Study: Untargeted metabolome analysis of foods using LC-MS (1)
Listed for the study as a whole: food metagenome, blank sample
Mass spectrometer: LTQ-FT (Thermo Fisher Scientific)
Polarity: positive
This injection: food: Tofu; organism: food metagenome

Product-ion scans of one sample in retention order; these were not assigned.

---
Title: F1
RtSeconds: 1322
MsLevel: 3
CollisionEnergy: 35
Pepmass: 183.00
mass_to_charge: [136.996, 166.008]
intensity: [0.230, 1.000]

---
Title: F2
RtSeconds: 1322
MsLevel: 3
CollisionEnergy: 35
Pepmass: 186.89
mass_to_charge: [96.949, 114.820, 124.828, 142.773, 145.901, 158.980, 163.855, 165.803, 169.007]
intensity: [0.036, 0.311, 0.347, 0.368, 1.000, 0.031, 0.106, 0.038, 0.021]

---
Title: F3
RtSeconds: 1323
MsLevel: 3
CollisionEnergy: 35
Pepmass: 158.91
mass_to_charge: [55.840, 83.561, 96.911, 114.831]
intensity: [0.069, 0.115, 1.000, 0.495]

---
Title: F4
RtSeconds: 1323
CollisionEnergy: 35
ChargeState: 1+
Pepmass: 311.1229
mass_to_charge: [136.074, 165.054, 182.019, 248.161, 294.204]
intensity: [0.048, 0.182, 1.000, 0.022, 0.090]

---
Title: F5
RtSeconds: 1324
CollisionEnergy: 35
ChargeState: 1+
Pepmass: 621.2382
mass_to_charge: [285.338, 311.134, 313.037, 465.088, 531.249]
intensity: [0.098, 1.000, 0.102, 0.141, 0.116]

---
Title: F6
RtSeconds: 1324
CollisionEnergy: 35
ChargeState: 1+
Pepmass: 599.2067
mass_to_charge: [305.916, 311.198, 312.179, 420.175, 466.146, 482.198, 495.457, 511.202, 526.045, 533.339, 581.855, 582.691, 591.861, 592.563]
intensity: [0.454, 0.564, 0.357, 0.305, 0.331, 0.604, 0.410, 0.528, 0.601, 1.000, 0.645, 0.354, 0.653, 0.791]

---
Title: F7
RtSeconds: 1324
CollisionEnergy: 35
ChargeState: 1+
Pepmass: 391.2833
mass_to_charge: [149.138, 168.114, 260.306, 261.909, 278.961, 280.074, 288.870, 329.730, 333.255, 334.889, 338.413, 347.314, 373.967, 383.858]
intensity: [1.000, 0.214, 0.185, 0.174, 0.113, 0.572, 0.427, 0.124, 0.186, 0.161, 0.100, 0.191, 0.156, 0.288]

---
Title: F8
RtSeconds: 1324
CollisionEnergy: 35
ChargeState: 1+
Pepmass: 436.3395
mass_to_charge: [166.943, 259.871, 260.864, 279.183, 289.156, 302.925, 304.306, 307.010, 322.328, 330.003, 340.164, 390.964, 418.181, 419.121]
intensity: [0.031, 0.046, 0.040, 0.042, 0.044, 0.020, 0.022, 0.030, 0.041, 0.039, 0.048, 1.000, 0.161, 0.063]

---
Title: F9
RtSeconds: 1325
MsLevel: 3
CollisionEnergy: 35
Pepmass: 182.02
mass_to_charge: [135.987, 164.973]
intensity: [0.187, 1.000]

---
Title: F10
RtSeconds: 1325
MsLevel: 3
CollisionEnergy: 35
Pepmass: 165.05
mass_to_charge: [119.025, 122.864, 146.995]
intensity: [0.175, 0.235, 1.000]

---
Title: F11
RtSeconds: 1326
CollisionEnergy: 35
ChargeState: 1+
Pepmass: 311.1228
mass_to_charge: [136.050, 164.975, 181.996, 293.154, 294.201]
intensity: [0.043, 0.188, 1.000, 0.027, 0.091]

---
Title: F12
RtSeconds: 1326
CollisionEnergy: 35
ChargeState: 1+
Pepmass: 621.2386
mass_to_charge: [247.997, 293.764, 294.369, 311.209, 427.734, 442.870, 541.567, 546.319, 574.183, 575.934, 583.223]
intensity: [0.031, 0.023, 0.037, 1.000, 0.025, 0.053, 0.076, 0.046, 0.021, 0.047, 0.040]
